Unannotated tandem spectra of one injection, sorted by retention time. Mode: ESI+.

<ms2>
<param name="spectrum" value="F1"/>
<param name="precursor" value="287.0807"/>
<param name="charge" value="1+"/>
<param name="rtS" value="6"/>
<mz>94.890 120.096 172.937 177.067 195.194 195.212 195.248 200.237 270.211 284.073</mz>
<intensity>3.1 5.4 3.8 100.0 4.6 4.9 4.6 7.5 5.7 2.8</intensity>
</ms2>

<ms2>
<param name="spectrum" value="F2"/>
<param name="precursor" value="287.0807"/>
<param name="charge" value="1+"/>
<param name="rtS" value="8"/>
<mz>70.921 120.089 172.929 177.067 195.157 195.174 195.198 195.236 200.237 270.200</mz>
<intensity>4.8 5.6 4.6 100.0 4.1 3.9 6.2 8.3 9.5 8.9</intensity>
</ms2>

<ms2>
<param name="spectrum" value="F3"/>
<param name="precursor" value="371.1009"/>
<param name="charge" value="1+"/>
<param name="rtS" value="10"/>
<mz>120.094 195.187 195.245 200.235 270.212 341.165 343.030 348.913 352.926 355.069</mz>
<intensity>12.6 7.8 11.3 15.5 8.6 37.0 11.4 8.3 12.1 100.0</intensity>
</ms2>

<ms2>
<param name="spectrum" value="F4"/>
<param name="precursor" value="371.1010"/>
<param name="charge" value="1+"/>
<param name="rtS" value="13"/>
<mz>120.088 195.200 195.241 200.236 270.205 301.110 341.160 343.043 352.914 355.069</mz>
<intensity>7.2 8.9 16.4 17.8 9.4 7.6 37.0 11.3 8.8 100.0</intensity>
</ms2>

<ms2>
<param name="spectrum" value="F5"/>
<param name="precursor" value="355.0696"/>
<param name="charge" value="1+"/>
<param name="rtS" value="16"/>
<mz>195.174 195.193 195.249 200.233 266.999 268.979 285.009 341.105 341.158 343.034</mz>
<intensity>14.1 11.6 12.6 13.8 36.7 10.7 100.0 11.4 43.9 11.3</intensity>
</ms2>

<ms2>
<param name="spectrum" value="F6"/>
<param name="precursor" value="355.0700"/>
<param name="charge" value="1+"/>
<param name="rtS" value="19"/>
<mz>195.176 195.217 195.250 200.234 266.999 268.977 270.206 285.009 341.110 352.921</mz>
<intensity>16.1 12.9 17.6 16.5 36.9 13.3 20.0 100.0 49.7 18.4</intensity>
</ms2>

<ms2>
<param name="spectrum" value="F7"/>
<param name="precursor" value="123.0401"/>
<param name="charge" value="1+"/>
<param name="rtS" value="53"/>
<mz>68.884 70.921 71.015 82.013 86.993 94.884 100.024 120.089 123.040</mz>
<intensity>1.9 3.4 1.9 100.0 2.7 2.0 9.4 2.3 2.9</intensity>
</ms2>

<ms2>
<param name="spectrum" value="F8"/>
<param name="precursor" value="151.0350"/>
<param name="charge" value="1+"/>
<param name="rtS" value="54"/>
<mz>70.921 94.886 112.006 120.087 125.071 130.017 130.833 130.847 130.872 135.055</mz>
<intensity>3.5 3.0 100.0 3.3 30.4 18.1 3.5 3.0 4.1 27.3</intensity>
</ms2>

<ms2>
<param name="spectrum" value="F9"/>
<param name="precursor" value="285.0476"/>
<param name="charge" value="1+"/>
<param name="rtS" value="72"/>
<mz>94.892 120.149 120.156 130.832 130.844 130.854 168.087 177.067 200.233 270.229</mz>
<intensity>5.3 7.0 5.0 7.7 6.9 6.2 6.4 100.0 15.9 5.4</intensity>
</ms2>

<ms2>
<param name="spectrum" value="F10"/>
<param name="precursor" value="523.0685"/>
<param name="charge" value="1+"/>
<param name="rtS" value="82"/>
<mz>130.844 182.080 200.234 341.126 343.041 363.152 409.359 443.111 466.915 474.917</mz>
<intensity>8.5 25.1 11.8 32.6 9.1 10.3 7.9 100.0 17.3 8.7</intensity>
</ms2>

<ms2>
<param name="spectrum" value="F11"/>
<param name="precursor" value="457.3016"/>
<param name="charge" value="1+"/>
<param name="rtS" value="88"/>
<mz>120.103 172.945 195.249 200.232 229.154 270.221 322.921 341.067 343.037 352.930</mz>
<intensity>9.7 10.4 11.2 17.2 100.0 15.0 9.4 51.1 15.2 9.9</intensity>
</ms2>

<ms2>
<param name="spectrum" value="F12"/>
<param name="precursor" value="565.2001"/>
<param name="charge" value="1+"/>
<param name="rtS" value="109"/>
<mz>151.061 195.241 200.232 283.103 341.091 341.120 341.154 343.049 362.191 466.929</mz>
<intensity>26.9 10.9 13.9 100.0 28.3 21.3 15.4 10.8 15.3 22.7</intensity>
</ms2>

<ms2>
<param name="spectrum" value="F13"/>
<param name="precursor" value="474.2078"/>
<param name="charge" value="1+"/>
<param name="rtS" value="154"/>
<mz>195.250 200.232 270.204 280.165 298.176 341.091 341.131 343.032 409.302 466.904</mz>
<intensity>4.6 5.9 4.3 23.1 100.0 7.3 12.0 4.2 4.0 8.6</intensity>
</ms2>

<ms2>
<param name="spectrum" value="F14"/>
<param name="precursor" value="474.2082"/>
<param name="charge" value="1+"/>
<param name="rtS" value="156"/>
<mz>143.017 168.081 200.234 280.165 298.176 341.012 341.067 343.020 348.904 466.888</mz>
<intensity>3.6 4.3 5.2 25.2 100.0 4.0 17.7 5.9 4.1 9.8</intensity>
</ms2>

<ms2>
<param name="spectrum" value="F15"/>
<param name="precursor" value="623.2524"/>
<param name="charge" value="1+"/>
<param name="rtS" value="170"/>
<mz>180.088 200.231 270.199 312.130 341.092 341.127 343.029 352.909 466.895 571.653</mz>
<intensity>17.5 19.2 13.9 100.0 16.0 50.7 16.2 16.7 28.4 30.6</intensity>
</ms2>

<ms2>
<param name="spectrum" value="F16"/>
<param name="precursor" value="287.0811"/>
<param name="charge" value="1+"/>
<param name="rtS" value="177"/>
<mz>94.894 177.067 195.146 195.165 195.205 195.225 195.243 200.232 270.213 270.244</mz>
<intensity>5.3 100.0 8.2 5.7 4.9 6.6 7.1 10.8 7.1 4.8</intensity>
</ms2>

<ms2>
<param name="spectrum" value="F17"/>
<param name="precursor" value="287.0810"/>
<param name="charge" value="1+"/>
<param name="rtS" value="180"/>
<mz>120.104 177.067 195.159 195.196 195.241 200.233 269.112 269.150 270.095 270.230</mz>
<intensity>8.0 100.0 10.7 9.9 11.0 12.0 16.5 8.9 8.7 9.9</intensity>
</ms2>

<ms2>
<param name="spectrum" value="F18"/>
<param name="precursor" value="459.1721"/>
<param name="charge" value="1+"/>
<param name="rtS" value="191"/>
<mz>194.026 197.092 200.232 270.216 283.074 326.134 341.125 343.042 409.322 441.162</mz>
<intensity>13.8 36.3 9.7 10.2 22.3 100.0 25.0 8.8 7.3 20.9</intensity>
</ms2>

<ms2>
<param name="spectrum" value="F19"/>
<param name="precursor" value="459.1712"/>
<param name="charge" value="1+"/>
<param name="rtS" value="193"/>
<mz>194.026 195.239 197.092 200.233 270.237 283.074 326.134 341.110 352.958 441.160</mz>
<intensity>14.4 14.1 39.3 22.2 16.3 31.5 100.0 46.5 14.9 14.7</intensity>
</ms2>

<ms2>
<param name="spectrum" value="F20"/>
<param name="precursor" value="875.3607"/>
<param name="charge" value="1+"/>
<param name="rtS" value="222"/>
<mz>274.092 341.106 366.139 422.213 466.890 571.654 584.266 657.234 672.319 853.952</mz>
<intensity>14.5 27.6 41.2 100.0 13.8 15.6 93.1 83.0 17.9 28.0</intensity>
</ms2>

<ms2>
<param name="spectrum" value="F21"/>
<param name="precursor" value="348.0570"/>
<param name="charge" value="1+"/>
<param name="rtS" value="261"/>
<mz>120.102 130.850 153.055 153.999 195.065 200.230 322.945 330.101 341.104 343.035</mz>
<intensity>8.8 10.6 9.0 100.0 76.9 17.2 9.9 16.9 42.2 13.8</intensity>
</ms2>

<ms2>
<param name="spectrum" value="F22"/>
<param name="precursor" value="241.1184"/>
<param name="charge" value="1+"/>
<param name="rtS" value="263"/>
<mz>70.921 130.832 167.086 170.972 195.223 195.241 198.132 200.230 224.128</mz>
<intensity>16.9 11.2 100.0 8.2 8.3 12.7 48.0 15.2 15.6</intensity>
</ms2>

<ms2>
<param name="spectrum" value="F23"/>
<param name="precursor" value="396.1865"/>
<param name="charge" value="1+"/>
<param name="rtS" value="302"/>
<mz>190.966 190.980 190.993 191.002 220.097 270.234 341.136 343.137 361.149 379.133</mz>
<intensity>17.9 17.6 18.6 19.3 16.6 12.4 33.6 22.7 69.9 100.0</intensity>
</ms2>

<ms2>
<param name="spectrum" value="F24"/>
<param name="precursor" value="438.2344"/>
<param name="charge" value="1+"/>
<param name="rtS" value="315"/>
<mz>130.828 130.873 130.904 130.937 200.233 263.150 270.214 341.102 343.022 394.245</mz>
<intensity>2.9 3.2 3.2 3.1 5.8 7.9 3.3 14.2 4.8 100.0</intensity>
</ms2>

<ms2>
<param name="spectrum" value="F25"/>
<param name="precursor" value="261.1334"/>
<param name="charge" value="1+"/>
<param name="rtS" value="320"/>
<mz>70.921 130.824 130.859 130.910 165.092 177.074 200.230 202.115 225.114 243.129</mz>
<intensity>11.4 15.2 12.0 8.7 12.8 20.3 17.0 13.7 9.2 100.0</intensity>
</ms2>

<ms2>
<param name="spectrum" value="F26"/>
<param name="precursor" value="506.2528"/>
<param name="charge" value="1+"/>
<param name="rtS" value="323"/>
<mz>200.230 203.048 204.123 217.064 270.186 341.091 343.029 352.897 447.179 466.896</mz>
<intensity>13.0 100.0 31.5 27.7 13.8 38.1 12.6 12.0 25.1 20.5</intensity>
</ms2>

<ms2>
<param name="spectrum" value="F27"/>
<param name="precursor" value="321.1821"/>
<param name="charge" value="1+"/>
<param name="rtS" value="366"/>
<mz>120.100 126.091 130.839 142.933 172.947 178.086 196.097 200.228 270.229 303.175</mz>
<intensity>4.2 7.1 4.3 4.0 4.5 37.8 100.0 7.7 5.3 6.2</intensity>
</ms2>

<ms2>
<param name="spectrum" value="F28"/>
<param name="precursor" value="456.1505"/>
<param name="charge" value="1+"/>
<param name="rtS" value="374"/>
<mz>120.087 130.871 195.065 200.231 263.092 270.194 331.164 341.128 343.017 352.907</mz>
<intensity>11.2 7.8 25.5 11.9 100.0 11.5 9.3 35.5 11.1 8.7</intensity>
</ms2>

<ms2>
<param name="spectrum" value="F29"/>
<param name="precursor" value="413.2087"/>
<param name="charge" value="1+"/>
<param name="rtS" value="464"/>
<mz>200.228 237.148 237.184 320.246 323.103 338.256 341.147 343.043 353.161 395.167</mz>
<intensity>13.7 26.1 10.8 30.2 9.6 100.0 35.8 10.9 20.7 10.8</intensity>
</ms2>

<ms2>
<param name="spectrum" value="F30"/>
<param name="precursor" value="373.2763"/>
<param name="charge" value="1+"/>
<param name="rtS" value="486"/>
<mz>130.875 143.008 200.229 217.086 313.285 323.228 341.022 341.132 343.023 355.263</mz>
<intensity>10.0 8.9 12.9 100.0 22.2 7.1 7.1 41.7 11.6 70.2</intensity>
</ms2>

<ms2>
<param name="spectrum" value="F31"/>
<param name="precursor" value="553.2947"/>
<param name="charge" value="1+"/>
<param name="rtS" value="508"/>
<mz>200.232 201.164 229.158 331.190 341.166 343.029 353.210 424.252 466.898 480.756</mz>
<intensity>17.2 51.2 31.7 100.0 48.2 16.5 21.0 36.1 27.7 24.4</intensity>
</ms2>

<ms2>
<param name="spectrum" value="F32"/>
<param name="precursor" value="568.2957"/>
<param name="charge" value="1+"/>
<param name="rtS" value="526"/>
<mz>200.232 231.123 270.198 323.228 341.091 341.124 343.024 347.170 466.895 551.269</mz>
<intensity>5.4 4.2 3.6 3.8 7.2 10.5 4.8 100.0 8.6 23.5</intensity>
</ms2>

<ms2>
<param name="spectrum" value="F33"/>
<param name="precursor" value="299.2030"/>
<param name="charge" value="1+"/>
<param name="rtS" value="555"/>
<mz>70.921 94.884 120.088 130.851 130.912 200.228 270.200 283.168 283.203 283.241</mz>
<intensity>8.2 9.0 12.2 6.8 9.9 14.8 13.4 9.2 8.8 100.0</intensity>
</ms2>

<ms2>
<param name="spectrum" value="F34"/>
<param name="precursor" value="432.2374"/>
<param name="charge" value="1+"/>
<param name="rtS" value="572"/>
<mz>130.869 200.225 270.202 281.102 341.151 341.191 343.035 369.169 387.179 414.301</mz>
<intensity>3.5 5.7 3.2 6.7 14.2 3.5 4.8 4.0 100.0 5.0</intensity>
</ms2>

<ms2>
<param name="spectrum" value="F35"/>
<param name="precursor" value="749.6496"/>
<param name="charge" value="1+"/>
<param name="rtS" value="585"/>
<mz>200.226 341.149 343.014 375.329 466.877 474.938 571.743 572.062 672.304 683.909</mz>
<intensity>10.8 28.0 11.4 100.0 15.4 8.9 6.5 9.2 18.6 5.7</intensity>
</ms2>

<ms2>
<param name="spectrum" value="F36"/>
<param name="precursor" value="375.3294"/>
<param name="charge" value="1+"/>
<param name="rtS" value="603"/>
<mz>120.084 130.856 200.226 211.205 270.189 313.237 323.209 341.211 343.024 352.901</mz>
<intensity>4.9 3.6 4.3 22.6 4.1 100.0 2.8 12.0 3.1 4.0</intensity>
</ms2>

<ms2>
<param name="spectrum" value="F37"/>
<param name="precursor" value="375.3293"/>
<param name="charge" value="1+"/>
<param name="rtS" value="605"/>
<mz>130.839 200.225 211.205 229.218 313.237 322.982 323.186 341.062 341.177 343.026</mz>
<intensity>3.3 5.8 21.2 2.8 100.0 3.3 2.7 3.2 14.6 4.9</intensity>
</ms2>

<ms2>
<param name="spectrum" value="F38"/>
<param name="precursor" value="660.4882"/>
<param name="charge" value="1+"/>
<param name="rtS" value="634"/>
<mz>173.047 200.223 341.163 343.011 353.159 466.877 474.929 480.684 503.307 643.463</mz>
<intensity>12.6 12.0 32.6 10.9 16.2 18.8 8.8 23.6 11.1 100.0</intensity>
</ms2>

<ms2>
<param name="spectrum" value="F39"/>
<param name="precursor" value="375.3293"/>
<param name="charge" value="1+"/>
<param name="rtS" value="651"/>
<mz>130.824 130.869 130.933 143.025 200.224 211.205 313.237 341.179 341.284 343.037</mz>
<intensity>11.8 10.6 10.2 15.9 19.2 30.7 100.0 48.7 10.1 12.9</intensity>
</ms2>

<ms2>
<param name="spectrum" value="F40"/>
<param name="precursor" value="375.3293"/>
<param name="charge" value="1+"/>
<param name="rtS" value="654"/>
<mz>94.885 120.089 130.920 200.225 211.205 270.201 313.237 341.167 343.029 352.914</mz>
<intensity>14.0 14.8 13.4 20.2 28.4 20.4 100.0 49.1 21.3 13.0</intensity>
</ms2>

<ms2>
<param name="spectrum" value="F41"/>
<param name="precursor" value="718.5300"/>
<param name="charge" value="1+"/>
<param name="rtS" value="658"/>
<mz>200.226 270.206 341.147 352.920 409.307 466.890 547.331 571.675 672.320 701.503</mz>
<intensity>10.7 11.0 28.6 8.1 10.0 13.7 9.1 16.5 19.0 100.0</intensity>
</ms2>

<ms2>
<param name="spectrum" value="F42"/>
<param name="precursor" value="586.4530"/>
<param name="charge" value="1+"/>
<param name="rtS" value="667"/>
<mz>200.227 323.038 341.184 343.020 348.926 466.887 474.928 569.425 571.669 572.044</mz>
<intensity>13.5 10.6 45.1 15.2 8.6 27.5 12.5 100.0 16.6 19.1</intensity>
</ms2>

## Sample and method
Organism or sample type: Homo sapiens
MS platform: LTQ Orbitrap
Treatment: bilberry (Vaccinium myrtillus) supplement
Time: 0 min
Method: positive ionization, DDA, LTQ Orbitrap
Material: urine
Study: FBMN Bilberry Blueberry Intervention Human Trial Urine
